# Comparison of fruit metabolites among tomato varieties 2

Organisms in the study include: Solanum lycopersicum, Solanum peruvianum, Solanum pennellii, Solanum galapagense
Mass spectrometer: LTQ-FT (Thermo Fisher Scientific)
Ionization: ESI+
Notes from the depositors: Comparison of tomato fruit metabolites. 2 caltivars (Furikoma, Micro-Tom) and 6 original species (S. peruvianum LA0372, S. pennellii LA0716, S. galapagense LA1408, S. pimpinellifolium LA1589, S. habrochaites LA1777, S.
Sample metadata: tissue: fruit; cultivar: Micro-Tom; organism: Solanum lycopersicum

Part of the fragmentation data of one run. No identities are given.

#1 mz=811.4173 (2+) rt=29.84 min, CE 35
666.375 : 12; 680.372 : 47; 722.903 : 13; 736.909 : 100; 788.519 : 15; 794.139 : 8; 1066.483 : 7; 1164.464 : 6; 1165.493 : 17; 1222.461 : 6

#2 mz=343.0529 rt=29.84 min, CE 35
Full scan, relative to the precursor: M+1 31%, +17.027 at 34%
151.047 : 54; 192.152 : 3; 209.077 : 2; 226.099 : 23; 236.079 : 2; 251.061 : 3; 267.989 : 40; 310.991 : 100; 324.232 : 4; 325.235 : 9

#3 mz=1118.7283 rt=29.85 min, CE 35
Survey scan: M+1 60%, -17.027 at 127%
506.353 : 36; 635.466 : 18; 637.567 : 100; 641.715 : 73; 776.525 : 80; 938.960 : 67; 1005.627 : 33; 1016.715 : 43

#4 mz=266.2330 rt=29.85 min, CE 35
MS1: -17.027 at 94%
119.003 : 5; 166.136 : 13; 167.165 : 7; 174.076 : 5; 195.205 : 6; 201.950 : 51; 230.138 : 6; 237.921 : 100; 248.168 : 6; 249.127 : 9

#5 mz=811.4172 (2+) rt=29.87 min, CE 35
666.371 : 18; 680.263 : 57; 681.006 : 16; 722.816 : 11; 736.779 : 100; 737.550 : 36; 788.395 : 19; 793.602 : 10; 1164.510 : 10; 1165.510 : 21

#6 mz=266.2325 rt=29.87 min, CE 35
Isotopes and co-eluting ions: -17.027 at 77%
119.162 : 4; 167.105 : 9; 174.090 : 6; 201.989 : 62; 221.077 : 4; 230.090 : 4; 237.927 : 100; 248.135 : 5; 249.164 : 9; 250.913 : 3

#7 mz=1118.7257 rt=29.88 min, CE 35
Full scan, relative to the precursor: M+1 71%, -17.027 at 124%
486.314 : 34; 668.344 : 70; 744.169 : 100; 776.595 : 37; 808.269 : 41; 822.670 : 93; 884.469 : 48; 902.223 : 45; 956.345 : 46; 1086.166 : 87

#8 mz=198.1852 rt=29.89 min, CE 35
79.083 : 15; 93.132 : 38; 95.114 : 40; 97.056 : 100; 111.150 : 33; 114.071 : 31; 128.097 : 23; 135.063 : 13; 156.163 : 15; 180.202 : 21

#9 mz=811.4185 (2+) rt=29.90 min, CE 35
666.258 : 12; 679.913 : 16; 680.540 : 42; 722.793 : 12; 736.809 : 100; 737.557 : 23; 788.501 : 22; 1164.618 : 10; 1165.577 : 16; 1222.504 : 7

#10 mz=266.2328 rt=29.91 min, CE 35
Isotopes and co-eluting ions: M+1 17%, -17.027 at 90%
119.135 : 2; 166.028 : 12; 167.030 : 5; 173.968 : 7; 175.091 : 4; 202.049 : 60; 220.146 : 4; 220.991 : 4; 237.997 : 100; 249.261 : 10

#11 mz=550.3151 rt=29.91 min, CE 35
184.084 : 42; 258.095 : 1; 293.313 : 2; 432.299 : 1; 450.342 : 2; 473.267 : 17; 514.349 : 3; 532.401 : 100

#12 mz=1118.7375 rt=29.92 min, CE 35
406.279 : 56; 583.059 : 52; 831.374 : 35; 848.295 : 35; 907.379 : 100; 920.295 : 97; 950.918 : 65; 987.532 : 69; 1030.436 : 38; 1100.282 : 50

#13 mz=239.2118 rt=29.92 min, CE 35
88.977 : 11; 133.073 : 29; 153.973 : 10; 177.110 : 13; 183.152 : 21; 193.243 : 19; 197.037 : 15; 203.927 : 10; 221.201 : 100; 222.743 : 10

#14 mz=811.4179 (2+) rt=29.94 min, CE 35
666.152 : 13; 680.305 : 60; 681.001 : 12; 723.043 : 18; 736.796 : 100; 737.522 : 33; 788.422 : 22; 793.768 : 11; 1164.485 : 9; 1165.520 : 21

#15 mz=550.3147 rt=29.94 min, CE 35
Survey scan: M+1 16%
184.066 : 35; 367.408 : 1; 432.292 : 2; 450.212 : 3; 473.322 : 17; 514.412 : 4; 532.333 : 100

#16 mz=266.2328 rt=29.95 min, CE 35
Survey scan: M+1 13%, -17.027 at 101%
138.083 : 5; 166.104 : 9; 167.062 : 4; 174.102 : 6; 195.131 : 5; 202.056 : 48; 223.133 : 6; 238.007 : 100; 248.122 : 6; 249.013 : 5

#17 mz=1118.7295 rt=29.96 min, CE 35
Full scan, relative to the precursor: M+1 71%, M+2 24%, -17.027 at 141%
793.888 : 100; 834.291 : 13; 859.217 : 30; 937.467 : 78; 956.551 : 85; 1000.412 : 66; 1074.568 : 26; 1082.654 : 89; 1100.323 : 17

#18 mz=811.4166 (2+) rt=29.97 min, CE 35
666.205 : 13; 680.252 : 49; 681.009 : 16; 722.797 : 15; 736.785 : 100; 737.463 : 37; 788.332 : 19; 793.709 : 11; 1165.526 : 16; 1222.503 : 10

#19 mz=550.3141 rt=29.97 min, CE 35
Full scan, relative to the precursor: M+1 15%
184.060 : 42; 258.181 : 2; 450.335 : 4; 473.406 : 14; 514.262 : 2; 532.316 : 100

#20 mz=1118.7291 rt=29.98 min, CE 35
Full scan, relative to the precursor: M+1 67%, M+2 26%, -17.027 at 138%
536.032 : 12; 793.320 : 30; 794.289 : 87; 802.603 : 14; 811.230 : 18; 848.456 : 35; 955.416 : 37; 956.462 : 100; 982.978 : 28; 1020.403 : 24

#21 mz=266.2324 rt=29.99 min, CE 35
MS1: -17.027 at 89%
166.066 : 10; 167.119 : 7; 174.047 : 7; 175.004 : 3; 195.108 : 5; 201.968 : 58; 220.879 : 3; 223.052 : 5; 238.046 : 100; 249.149 : 12

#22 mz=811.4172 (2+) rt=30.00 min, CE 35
666.527 : 15; 680.180 : 52; 680.927 : 24; 722.994 : 17; 736.776 : 100; 737.485 : 36; 788.314 : 19; 793.540 : 12; 1165.498 : 21; 1222.509 : 9

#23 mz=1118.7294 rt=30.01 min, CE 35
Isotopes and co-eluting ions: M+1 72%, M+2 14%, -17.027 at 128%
468.291 : 33; 792.450 : 25; 794.423 : 57; 817.472 : 15; 861.291 : 18; 869.646 : 14; 938.710 : 23; 955.452 : 37; 956.453 : 100; 1100.454 : 33

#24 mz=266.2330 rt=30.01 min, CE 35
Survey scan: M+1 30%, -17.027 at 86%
166.054 : 17; 167.191 : 7; 174.011 : 6; 195.036 : 5; 201.969 : 52; 203.069 : 4; 223.063 : 4; 237.925 : 100; 249.264 : 17; 257.219 : 5

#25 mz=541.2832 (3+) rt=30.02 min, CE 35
491.415 : 16; 497.693 : 3; 509.675 : 10; 525.263 : 3; 525.938 : 3; 582.556 : 1; 626.334 : 1; 680.047 : 7; 736.522 : 100; 737.391 : 2

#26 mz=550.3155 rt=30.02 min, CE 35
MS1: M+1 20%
184.151 : 45; 258.116 : 1; 450.169 : 1; 469.498 : 1; 473.279 : 7; 513.830 : 2; 514.484 : 2; 532.308 : 100; 538.256 : 1

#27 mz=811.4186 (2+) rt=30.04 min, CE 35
666.245 : 14; 680.173 : 50; 680.978 : 21; 722.772 : 14; 736.761 : 100; 737.500 : 38; 788.345 : 23; 793.605 : 12; 1164.562 : 11; 1165.558 : 22

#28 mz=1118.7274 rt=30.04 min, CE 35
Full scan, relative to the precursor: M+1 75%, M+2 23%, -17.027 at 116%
423.142 : 11; 472.760 : 14; 794.537 : 10; 889.214 : 11; 920.161 : 15; 955.215 : 10; 956.227 : 100; 995.049 : 13; 1064.665 : 16; 1082.204 : 15

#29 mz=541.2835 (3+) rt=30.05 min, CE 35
482.148 : 2; 491.320 : 12; 497.870 : 4; 509.711 : 8; 525.595 : 4; 582.848 : 3; 626.296 : 1; 680.077 : 5; 736.522 : 100; 737.388 : 3

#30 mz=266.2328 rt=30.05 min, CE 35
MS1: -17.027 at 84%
119.123 : 3; 166.141 : 7; 167.016 : 4; 174.035 : 7; 195.124 : 7; 202.006 : 44; 238.058 : 100; 247.942 : 5; 249.160 : 12; 257.794 : 7

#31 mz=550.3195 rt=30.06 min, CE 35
184.131 : 49; 399.084 : 2; 450.471 : 4; 459.829 : 2; 468.732 : 3; 473.239 : 5; 510.108 : 2; 512.415 : 2; 514.311 : 2; 532.308 : 100

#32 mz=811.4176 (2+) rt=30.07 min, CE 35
666.383 : 16; 680.273 : 39; 680.959 : 13; 722.877 : 10; 736.945 : 100; 737.892 : 7; 788.478 : 17; 793.742 : 9; 1066.422 : 6; 1165.518 : 14

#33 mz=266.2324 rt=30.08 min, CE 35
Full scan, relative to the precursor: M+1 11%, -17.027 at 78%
138.066 : 3; 166.163 : 13; 166.981 : 7; 174.049 : 9; 174.914 : 3; 195.088 : 6; 201.963 : 60; 237.998 : 100; 248.221 : 4; 249.098 : 3

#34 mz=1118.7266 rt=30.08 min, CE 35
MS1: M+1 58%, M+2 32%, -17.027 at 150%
661.415 : 10; 758.206 : 15; 760.697 : 24; 794.232 : 100; 833.979 : 28; 877.527 : 13; 956.417 : 43; 968.340 : 19; 980.652 : 33; 1082.310 : 23

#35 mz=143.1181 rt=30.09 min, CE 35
69.078 : 2; 81.109 : 6; 84.999 : 2; 97.116 : 13; 99.135 : 3; 102.065 : 20; 113.089 : 2; 115.132 : 4; 125.020 : 100; 134.125 : 5

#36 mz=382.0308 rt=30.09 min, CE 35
313.241 : 10; 313.971 : 100; 364.338 : 4

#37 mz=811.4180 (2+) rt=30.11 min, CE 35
666.193 : 10; 680.254 : 47; 680.986 : 15; 722.858 : 10; 736.780 : 100; 737.429 : 30; 788.436 : 15; 1066.473 : 9; 1164.414 : 6; 1165.521 : 21

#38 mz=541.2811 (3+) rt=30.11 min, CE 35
456.202 : 2; 491.362 : 11; 497.842 : 4; 509.680 : 9; 525.612 : 5; 582.688 : 2; 626.301 : 2; 679.965 : 5; 736.538 : 100; 737.510 : 2

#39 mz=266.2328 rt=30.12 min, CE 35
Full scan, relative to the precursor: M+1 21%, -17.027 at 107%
119.044 : 3; 166.120 : 11; 167.085 : 8; 174.062 : 8; 195.192 : 6; 202.067 : 50; 237.994 : 100; 248.244 : 5; 249.057 : 5; 257.753 : 3

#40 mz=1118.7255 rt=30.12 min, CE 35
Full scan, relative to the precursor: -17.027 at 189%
486.047 : 100; 505.151 : 25; 730.362 : 23; 755.159 : 23; 776.361 : 48; 794.103 : 89; 956.300 : 27; 1008.346 : 23; 1096.995 : 82; 1100.840 : 24

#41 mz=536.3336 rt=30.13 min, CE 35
184.109 : 1; 481.524 : 1; 500.416 : 3; 518.210 : 100

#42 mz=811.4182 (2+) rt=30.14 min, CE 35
666.239 : 15; 680.245 : 43; 680.848 : 10; 722.805 : 13; 736.755 : 100; 737.479 : 32; 788.351 : 16; 789.086 : 10; 1164.489 : 10; 1165.527 : 17

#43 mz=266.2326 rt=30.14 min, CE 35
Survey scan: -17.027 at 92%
138.113 : 4; 166.035 : 10; 167.033 : 6; 174.039 : 6; 195.086 : 7; 202.030 : 49; 222.972 : 6; 237.957 : 100; 248.167 : 4; 248.997 : 9

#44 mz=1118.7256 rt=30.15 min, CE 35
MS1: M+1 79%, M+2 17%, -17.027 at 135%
435.508 : 19; 472.244 : 21; 557.526 : 41; 637.267 : 17; 645.492 : 23; 713.719 : 20; 794.499 : 100; 955.904 : 27; 956.604 : 37; 1064.121 : 25

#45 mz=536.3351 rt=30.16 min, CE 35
184.206 : 1; 500.362 : 2; 518.251 : 100

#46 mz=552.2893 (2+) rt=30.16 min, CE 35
262.179 : 48; 324.167 : 16; 325.375 : 11; 390.085 : 79; 390.864 : 19; 467.258 : 11; 471.098 : 23; 778.759 : 42; 779.396 : 100; 989.581 : 14

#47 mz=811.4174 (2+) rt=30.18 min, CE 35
666.374 : 17; 680.260 : 51; 680.969 : 14; 722.830 : 14; 736.777 : 100; 737.490 : 32; 788.285 : 16; 788.943 : 10; 793.654 : 11; 1165.557 : 18

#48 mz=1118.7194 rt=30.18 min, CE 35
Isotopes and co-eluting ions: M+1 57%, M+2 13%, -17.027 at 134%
671.566 : 35; 758.130 : 27; 810.693 : 16; 938.453 : 21; 956.427 : 100; 987.644 : 23; 1022.531 : 15; 1086.576 : 35; 1091.363 : 31; 1101.067 : 39

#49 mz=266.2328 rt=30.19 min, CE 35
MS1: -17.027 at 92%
119.141 : 4; 165.967 : 10; 167.115 : 6; 173.958 : 5; 195.230 : 4; 202.065 : 57; 223.049 : 5; 237.982 : 100; 248.021 : 8; 249.090 : 52

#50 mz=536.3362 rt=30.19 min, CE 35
184.074 : 2; 398.700 : 1; 422.433 : 1; 438.410 : 1; 481.444 : 1; 490.861 : 2; 500.286 : 2; 505.889 : 2; 518.170 : 100

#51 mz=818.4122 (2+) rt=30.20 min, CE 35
665.953 : 19; 679.910 : 55; 736.383 : 62; 744.190 : 16; 777.795 : 36; 778.512 : 18; 786.556 : 100; 801.171 : 28; 1065.441 : 24; 1164.424 : 44

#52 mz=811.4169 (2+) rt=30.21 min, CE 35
666.370 : 17; 679.753 : 10; 680.481 : 44; 723.070 : 13; 736.934 : 100; 788.511 : 23; 793.633 : 9; 1164.527 : 6; 1165.495 : 13; 1166.510 : 7

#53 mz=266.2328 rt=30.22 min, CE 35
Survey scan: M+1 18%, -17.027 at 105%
166.108 : 10; 167.039 : 5; 174.054 : 6; 195.152 : 8; 202.057 : 57; 203.171 : 4; 223.034 : 4; 237.921 : 100; 249.068 : 4; 258.161 : 6

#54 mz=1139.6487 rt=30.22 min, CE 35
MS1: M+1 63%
879.291 : 1; 914.548 : 1; 1010.572 : 5; 1053.551 : 3; 1081.562 : 100; 1082.483 : 3; 1111.682 : 2; 1121.552 : 38; 1122.386 : 3

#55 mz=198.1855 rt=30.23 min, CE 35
81.077 : 56; 95.117 : 59; 97.091 : 100; 100.070 : 34; 111.104 : 40; 114.140 : 31; 125.122 : 23; 128.141 : 30; 163.203 : 17; 180.220 : 27

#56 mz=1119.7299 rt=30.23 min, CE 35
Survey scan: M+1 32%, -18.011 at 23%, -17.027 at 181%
522.421 : 46; 755.273 : 77; 794.014 : 43; 827.319 : 60; 880.053 : 37; 956.399 : 65; 993.302 : 66; 1003.265 : 59; 1047.324 : 100; 1083.707 : 41

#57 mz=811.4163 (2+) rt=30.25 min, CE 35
666.271 : 17; 680.246 : 65; 680.996 : 20; 722.792 : 13; 736.768 : 100; 737.504 : 34; 788.486 : 27; 793.664 : 12; 1164.530 : 10; 1165.540 : 23

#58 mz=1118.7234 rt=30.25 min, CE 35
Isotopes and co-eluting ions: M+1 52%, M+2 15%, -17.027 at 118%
459.272 : 49; 629.449 : 12; 647.456 : 26; 655.570 : 14; 671.352 : 19; 794.329 : 48; 831.261 : 11; 955.894 : 100; 980.622 : 20; 1084.469 : 27

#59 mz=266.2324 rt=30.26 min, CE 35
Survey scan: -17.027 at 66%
166.038 : 10; 167.100 : 5; 174.111 : 6; 175.021 : 2; 194.951 : 5; 202.060 : 42; 222.760 : 2; 237.973 : 100; 249.115 : 6; 251.130 : 3

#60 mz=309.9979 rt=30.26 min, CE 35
177.084 : 6; 202.097 : 11; 204.055 : 20; 208.100 : 5; 209.094 : 8; 244.098 : 29; 246.043 : 59; 247.056 : 9; 267.953 : 43; 281.992 : 100

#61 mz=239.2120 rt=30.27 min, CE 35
89.098 : 32; 133.024 : 74; 151.051 : 22; 177.219 : 19; 195.020 : 24; 203.161 : 35; 208.232 : 21; 211.166 : 41; 221.237 : 100; 224.159 : 33

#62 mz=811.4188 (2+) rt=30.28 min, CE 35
666.275 : 12; 680.337 : 47; 723.081 : 12; 736.904 : 100; 788.436 : 18; 793.710 : 9; 1066.520 : 7; 1164.457 : 8; 1165.479 : 15; 1222.610 : 5

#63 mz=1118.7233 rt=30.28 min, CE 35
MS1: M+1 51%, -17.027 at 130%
431.507 : 46; 615.257 : 50; 684.241 : 14; 713.023 : 40; 863.028 : 30; 892.466 : 18; 938.530 : 49; 956.342 : 83; 986.359 : 35; 1100.225 : 100

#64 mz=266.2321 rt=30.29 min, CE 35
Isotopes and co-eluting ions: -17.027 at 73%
138.113 : 4; 166.092 : 9; 166.982 : 8; 174.015 : 5; 195.079 : 6; 202.042 : 50; 223.099 : 4; 238.003 : 100; 239.118 : 4; 249.202 : 4

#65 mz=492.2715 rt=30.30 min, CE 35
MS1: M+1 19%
179.191 : 2; 277.137 : 3; 351.215 : 100; 431.139 : 3; 448.872 : 2; 474.279 : 11

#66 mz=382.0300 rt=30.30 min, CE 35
313.902 : 100; 364.336 : 2

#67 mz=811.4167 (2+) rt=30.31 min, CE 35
666.254 : 10; 680.228 : 54; 681.040 : 10; 722.783 : 12; 736.801 : 100; 737.521 : 24; 788.309 : 17; 1164.498 : 8; 1165.497 : 21; 1222.493 : 10

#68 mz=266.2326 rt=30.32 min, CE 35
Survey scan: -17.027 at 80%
138.035 : 5; 166.069 : 12; 167.101 : 4; 174.066 : 3; 195.179 : 4; 202.123 : 54; 223.125 : 5; 238.028 : 100; 248.142 : 4; 249.096 : 17

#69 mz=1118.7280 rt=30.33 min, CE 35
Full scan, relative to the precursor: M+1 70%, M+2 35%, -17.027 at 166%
554.185 : 13; 637.563 : 32; 856.545 : 28; 938.071 : 100; 944.495 : 47; 956.233 : 15; 1013.311 : 79; 1082.246 : 19

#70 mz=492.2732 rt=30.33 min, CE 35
277.263 : 4; 351.247 : 100; 431.202 : 4; 449.008 : 3; 474.196 : 14

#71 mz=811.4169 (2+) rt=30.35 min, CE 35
666.222 : 15; 680.278 : 53; 681.016 : 12; 723.008 : 18; 736.759 : 100; 737.478 : 34; 788.532 : 22; 1164.586 : 9; 1165.560 : 18; 1222.572 : 11

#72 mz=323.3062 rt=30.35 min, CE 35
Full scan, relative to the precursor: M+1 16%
306.327 : 100

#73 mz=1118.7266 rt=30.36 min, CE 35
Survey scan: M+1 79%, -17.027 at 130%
371.446 : 50; 373.249 : 52; 616.670 : 76; 637.600 : 68; 758.730 : 92; 776.673 : 37; 794.423 : 100; 795.905 : 77; 956.719 : 94; 971.363 : 56

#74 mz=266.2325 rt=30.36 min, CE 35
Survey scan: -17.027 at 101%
119.092 : 5; 138.054 : 5; 166.123 : 10; 167.077 : 8; 195.023 : 4; 202.014 : 50; 222.839 : 4; 237.955 : 100; 248.266 : 9; 249.205 : 43

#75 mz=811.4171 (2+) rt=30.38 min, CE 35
666.187 : 12; 680.340 : 61; 722.836 : 16; 736.760 : 100; 737.542 : 34; 788.248 : 13; 1066.448 : 6; 1164.490 : 8; 1165.550 : 20; 1222.496 : 10

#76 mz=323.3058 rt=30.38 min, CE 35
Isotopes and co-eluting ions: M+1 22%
306.333 : 100

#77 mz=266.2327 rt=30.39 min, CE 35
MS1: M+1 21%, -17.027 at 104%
165.984 : 11; 167.006 : 5; 174.057 : 8; 195.090 : 5; 202.028 : 53; 223.011 : 4; 230.111 : 3; 238.000 : 100; 238.879 : 5; 249.219 : 8

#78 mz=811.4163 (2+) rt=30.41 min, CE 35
666.258 : 13; 679.993 : 28; 680.608 : 44; 722.992 : 17; 736.780 : 100; 737.495 : 32; 788.498 : 25; 793.640 : 11; 1164.494 : 9; 1165.522 : 22

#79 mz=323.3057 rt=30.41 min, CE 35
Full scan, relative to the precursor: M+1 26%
306.283 : 100

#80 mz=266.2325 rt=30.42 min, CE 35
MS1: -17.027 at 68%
138.008 : 5; 166.022 : 14; 167.115 : 8; 174.003 : 9; 195.081 : 5; 202.050 : 50; 225.175 : 5; 237.988 : 100; 238.979 : 5; 249.252 : 10

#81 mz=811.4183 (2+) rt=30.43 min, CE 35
666.466 : 11; 680.395 : 57; 722.941 : 14; 736.742 : 100; 737.501 : 24; 788.432 : 19; 1066.437 : 8; 1164.566 : 7; 1165.566 : 17; 1222.523 : 8

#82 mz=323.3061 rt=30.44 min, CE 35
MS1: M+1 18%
306.307 : 100

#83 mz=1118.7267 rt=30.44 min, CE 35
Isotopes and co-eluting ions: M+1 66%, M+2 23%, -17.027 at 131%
655.332 : 9; 681.374 : 26; 685.474 : 34; 794.720 : 38; 817.476 : 24; 938.283 : 100; 956.203 : 53; 1074.857 : 14; 1082.152 : 21

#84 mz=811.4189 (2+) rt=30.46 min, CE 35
666.585 : 8; 679.897 : 17; 680.534 : 44; 723.145 : 13; 736.335 : 19; 737.008 : 100; 788.469 : 21; 793.538 : 8; 1164.657 : 9; 1165.531 : 13

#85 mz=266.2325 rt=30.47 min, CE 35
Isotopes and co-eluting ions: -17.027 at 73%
138.181 : 3; 166.076 : 7; 174.061 : 6; 195.088 : 4; 202.024 : 44; 203.011 : 5; 223.004 : 4; 237.998 : 100; 248.064 : 4; 249.080 : 6

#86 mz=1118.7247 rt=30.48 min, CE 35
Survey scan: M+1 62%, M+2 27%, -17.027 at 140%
557.727 : 29; 660.512 : 28; 683.315 : 29; 705.505 : 85; 735.227 : 69; 776.525 : 36; 799.229 : 32; 938.127 : 72; 967.685 : 100; 1100.405 : 70

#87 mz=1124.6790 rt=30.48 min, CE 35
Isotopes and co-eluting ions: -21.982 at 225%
864.462 : 2; 995.639 : 7; 1038.770 : 3; 1062.684 : 2; 1065.740 : 13; 1066.629 : 100; 1067.587 : 3; 1096.482 : 4; 1106.025 : 4; 1106.637 : 21

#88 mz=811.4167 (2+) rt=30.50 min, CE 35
666.459 : 11; 680.201 : 48; 680.997 : 15; 722.894 : 16; 736.777 : 100; 737.484 : 34; 788.479 : 22; 793.645 : 9; 1164.499 : 8; 1165.521 : 19

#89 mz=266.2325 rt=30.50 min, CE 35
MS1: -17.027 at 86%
165.981 : 15; 167.003 : 6; 174.134 : 8; 195.148 : 7; 202.054 : 53; 238.093 : 100; 239.097 : 4; 248.121 : 5; 249.230 : 12; 251.137 : 4

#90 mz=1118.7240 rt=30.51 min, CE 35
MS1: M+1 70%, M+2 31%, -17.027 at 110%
488.346 : 31; 619.660 : 83; 655.236 : 61; 776.279 : 18; 794.417 : 51; 817.114 : 12; 864.185 : 16; 956.389 : 100; 1082.568 : 44; 1100.353 : 41

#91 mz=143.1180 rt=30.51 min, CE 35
69.086 : 4; 84.948 : 2; 98.083 : 1; 99.048 : 2; 102.049 : 19; 114.997 : 3; 120.847 : 1; 124.998 : 100; 126.107 : 2; 134.110 : 7

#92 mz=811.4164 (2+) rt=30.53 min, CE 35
666.259 : 15; 679.860 : 9; 680.590 : 55; 722.776 : 14; 728.061 : 8; 736.745 : 100; 737.440 : 34; 788.507 : 22; 793.810 : 11; 1165.527 : 19

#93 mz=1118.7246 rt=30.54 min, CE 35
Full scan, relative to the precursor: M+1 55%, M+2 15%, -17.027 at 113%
502.176 : 45; 637.125 : 49; 655.563 : 50; 687.018 : 76; 729.902 : 54; 956.360 : 52; 1029.462 : 38; 1036.301 : 100; 1082.626 : 59; 1085.824 : 43

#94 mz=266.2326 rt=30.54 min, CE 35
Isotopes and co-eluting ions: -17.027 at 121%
165.981 : 10; 167.105 : 8; 174.091 : 4; 175.160 : 3; 195.252 : 5; 202.029 : 44; 220.176 : 3; 238.021 : 100; 248.212 : 4; 249.109 : 15

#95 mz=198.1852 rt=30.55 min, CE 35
83.100 : 100; 97.076 : 97; 100.090 : 40; 107.056 : 55; 114.146 : 39; 121.066 : 57; 124.102 : 15; 125.159 : 23; 163.056 : 21; 180.188 : 20

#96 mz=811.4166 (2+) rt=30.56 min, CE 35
666.238 : 13; 680.175 : 45; 680.922 : 16; 722.809 : 17; 736.778 : 100; 737.464 : 37; 788.487 : 20; 793.571 : 9; 1164.465 : 8; 1165.536 : 16

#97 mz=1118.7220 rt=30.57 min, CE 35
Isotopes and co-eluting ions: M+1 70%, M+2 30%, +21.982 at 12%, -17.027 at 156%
655.343 : 49; 661.261 : 36; 663.692 : 30; 705.507 : 34; 776.677 : 31; 794.592 : 86; 867.473 : 100; 1001.844 : 44; 1020.434 : 24; 1100.441 : 34

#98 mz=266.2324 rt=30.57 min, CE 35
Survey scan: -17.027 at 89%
118.904 : 4; 165.949 : 11; 167.142 : 6; 174.130 : 7; 202.023 : 52; 203.120 : 4; 222.979 : 4; 225.149 : 4; 237.986 : 100; 249.257 : 15

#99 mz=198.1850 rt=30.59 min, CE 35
69.095 : 42; 81.106 : 41; 83.115 : 100; 86.105 : 20; 93.117 : 39; 95.092 : 48; 97.058 : 99; 107.092 : 45; 114.112 : 26; 121.150 : 52

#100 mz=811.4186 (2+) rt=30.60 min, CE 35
666.178 : 16; 680.224 : 53; 681.015 : 16; 722.940 : 17; 736.777 : 100; 737.460 : 32; 788.327 : 18; 793.662 : 10; 1165.492 : 17; 1222.536 : 11
